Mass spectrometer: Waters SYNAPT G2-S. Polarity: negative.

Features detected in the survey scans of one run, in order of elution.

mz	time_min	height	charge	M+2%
407.044	3.60	2.8e3	1	-
287.035	3.60	2.6e3	-	-
339.057	3.60	2.2e3	-	-
543.019	3.60	1.3e3	-	-
401.028	3.60	1.3e3	-	-
769.090	3.60	6.5e2	1	-
490.999	3.60	4.6e2	-	-
303.006	3.60	4.5e2	-	-
701.102	3.61	1.3e3	1	-
473.116	3.61	7.2e2	-	-
416.125	3.61	6.9e2	-	-
723.212	3.63	3.9e3	1	-
695.086	3.63	8.6e2	1	-
627.100	3.63	8.0e2	1	-
355.022	3.63	5.9e2	-	-
212.002	3.63	5.8e2	-	-
447.165	3.63	5.4e2	-	-
467.108	3.63	5.2e2	-	-
927.170	3.63	5.0e2	-	-
581.096	3.63	4.5e2	-	-
159.093	3.65	4.7e3	1	-
881.297	3.65	4.4e3	1	-
142.066	3.65	4.4e3	-	-
446.136	3.65	2.7e3	1	-
633.116	3.65	2.6e3	1	-
261.041	3.65	2.6e3	-	-
333.040	3.65	2.4e3	1	-
315.096	3.65	2.4e3	1	-
791.198	3.65	2.4e3	1	-
733.254	3.65	2.0e3	1	-
446.100	3.65	2.0e3	1	-
949.283	3.65	1.8e3	-	-
519.123	3.65	1.7e3	1	-
491.123	3.65	1.6e3	-	-
74.025	3.65	1.4e3	-	-
445.123	3.65	1.3e3	-	-
859.186	3.65	1.2e3	-	-
130.066	3.65	1.2e3	-	-
221.093	3.65	1.1e3	-	-
263.038	3.65	1.0e3	-	-
717.198	3.65	9.6e2	-	-
323.039	3.65	8.7e2	-	-
186.056	3.65	7.9e2	-	-
487.113	3.65	7.7e2	-	-
157.077	3.65	5.7e2	-	-
785.183	3.65	5.6e2	-	-
478.158	3.65	5.2e2	-	-
514.123	3.65	4.8e2	-	-
649.086	3.65	4.8e2	-	-
1085.253	3.65	4.7e2	-	-
457.276	3.65	4.6e2	-	-
714.378	3.67	1.3e3	1	-
442.267	3.67	7.7e2	-	-
508.206	3.67	7.5e2	-	-
587.111	3.67	7.5e2	1	-
373.172	3.67	7.3e2	-	-
374.157	3.67	7.2e2	-	-
575.171	3.67	7.0e2	-	-
801.241	3.67	6.6e2	-	-
158.083	3.67	5.2e2	-	-
356.144	3.67	5.1e2	-	-
529.165	3.67	4.9e2	-	-
487.252	3.67	4.5e2	-	-
199.088	3.70	9.4e2	-	-
299.047	3.70	6.6e2	-	-
643.156	3.70	4.6e2	-	-
410.156	3.71	1.4e3	-	-
423.186	3.71	7.2e2	-	-
187.109	3.71	5.2e2	-	-
402.202	3.71	4.7e2	-	-
415.184	3.73	1.7e3	-	-
237.980	3.73	8.9e2	-	-
437.164	3.73	7.9e2	-	-
126.002	3.73	6.7e2	-	-
469.241	3.73	6.7e2	-	-
169.992	3.73	6.6e2	-	-
401.203	3.73	6.5e2	-	-
397.172	3.73	5.2e2	-	-
520.909	3.73	5.0e2	-	-
243.879	3.76	5.8e2	-	-
382.895	3.76	5.1e2	-	-
418.088	3.76	4.9e2	-	-
440.216	3.76	4.7e2	-	-
405.143	3.78	9.1e2	-	-
411.071	3.78	6.8e2	-	-
444.210	3.78	6.2e2	-	-
201.125	3.78	5.7e2	-	-
614.315	3.78	5.2e2	-	-
288.016	3.80	2.5e3	-	-
142.051	3.80	1.9e3	-	-
463.046	3.80	1.7e3	-	-
331.944	3.80	8.4e2	-	-
524.130	3.80	6.9e2	-	-
463.082	3.80	5.8e2	-	-
173.987	3.80	5.5e2	-	-
190.051	3.82	2.6e3	1	-
345.178	3.82	6.0e2	-	-
167.975	3.82	5.4e2	-	-
263.955	3.82	5.0e2	-	-
429.207	3.82	4.7e2	-	-
657.319	3.83	1.2e3	-	-
160.040	3.83	8.0e2	-	-
309.090	3.83	5.1e2	-	-
417.086	3.85	4.0e3	-	-
485.074	3.85	2.2e3	1	-
585.212	3.85	2.2e3	1	-
343.082	3.85	2.1e3	1	-
563.230	3.85	2.0e3	1	-
130.087	3.85	1.4e3	-	-
223.109	3.85	1.3e3	-	-
553.061	3.85	1.2e3	1	-
197.129	3.85	1.0e3	-	-
541.249	3.85	8.9e2	1	-
621.047	3.85	8.7e2	-	-
263.101	3.85	8.4e2	-	-
479.058	3.85	8.0e2	-	-
297.085	3.85	7.1e2	-	-
653.198	3.85	6.6e2	1	-
339.068	3.85	6.3e2	-	-
689.036	3.85	6.0e2	-	-
237.122	3.85	5.4e2	-	-
721.185	3.85	4.7e2	-	-
235.107	3.85	4.5e2	-	-
362.208	3.88	1.4e3	1	-
288.052	3.90	3.0e3	-	-
320.075	3.90	1.9e3	-	-
350.136	3.90	1.0e3	-	-
172.062	3.90	9.2e2	-	-
342.057	3.90	7.7e2	-	-
385.219	3.90	6.5e2	-	-
372.118	3.90	6.2e2	-	-
356.040	3.90	5.9e2	-	-
208.097	3.90	5.3e2	-	-
761.344	3.90	4.5e2	-	-
415.230	3.91	4.8e3	1	5
279.082	3.91	1.3e3	-	-
407.202	3.91	9.6e2	-	-
437.213	3.91	9.6e2	-	-
505.200	3.91	6.9e2	-	-
659.284	3.91	6.5e2	-	-
483.218	3.91	5.1e2	-	-
475.189	3.91	4.7e2	-	-
583.272	3.95	1.5e3	1	-
605.254	3.95	5.8e2	-	-
344.042	3.96	3.4e3	-	-
272.015	4.00	2.2e3	-	-
138.056	4.00	2.1e3	-	-
204.028	4.00	1.5e3	-	-
486.222	4.00	1.1e3	-	-
340.002	4.00	8.6e2	-	-
407.989	4.00	6.2e2	-	-
265.999	4.00	4.8e2	-	-
258.038	4.03	3.7e3	-	-
326.025	4.03	8.4e2	-	-
212.033	4.03	8.2e2	-	-
280.021	4.03	8.0e2	-	-
483.983	4.03	6.0e2	-	-
394.014	4.03	5.8e2	-	-
348.008	4.03	4.6e2	-	-
388.173	4.06	1.3e3	-	-
144.046	4.06	8.4e2	-	-
338.055	4.06	6.9e2	-	-
449.169	4.08	1.4e3	-	-
295.127	4.08	8.4e2	-	-
332.125	4.08	6.1e2	-	-
221.093	4.08	5.3e2	-	-
573.262	4.08	5.2e2	-	-
370.162	4.08	4.7e2	-	-
383.084	4.10	3.5e3	1	-
275.103	4.10	2.5e3	1	-
451.071	4.10	1.6e3	1	-
358.162	4.10	1.2e3	-	-
164.072	4.10	9.5e2	-	-
519.058	4.10	8.8e2	-	-
587.043	4.10	8.7e2	-	-
377.067	4.10	8.6e2	-	-
380.143	4.10	7.9e2	-	-
445.055	4.10	6.2e2	-	-
511.288	4.10	5.7e2	-	-
340.149	4.10	5.3e2	-	-
448.132	4.10	5.1e2	-	-
201.041	4.11	6.8e2	-	-
277.122	4.13	3.9e3	1	-
327.052	4.13	8.3e2	-	-
273.128	4.13	6.9e2	-	-
305.070	4.15	1.6e3	-	-
854.387	4.16	6.2e2	-	-
528.029	4.16	4.9e2	-	-
293.078	4.18	2.4e3	-	-
732.288	4.18	2.0e3	1	-
399.174	4.18	1.6e3	-	-
144.103	4.18	9.9e2	-	-
324.067	4.18	9.1e2	-	-
286.073	4.18	8.9e2	-	-
754.268	4.18	8.4e2	-	-
392.055	4.18	8.0e2	-	-
776.252	4.18	6.9e2	-	-
460.041	4.18	5.8e2	-	-
300.107	4.18	5.0e2	-	-
242.013	4.18	5.0e2	-	-
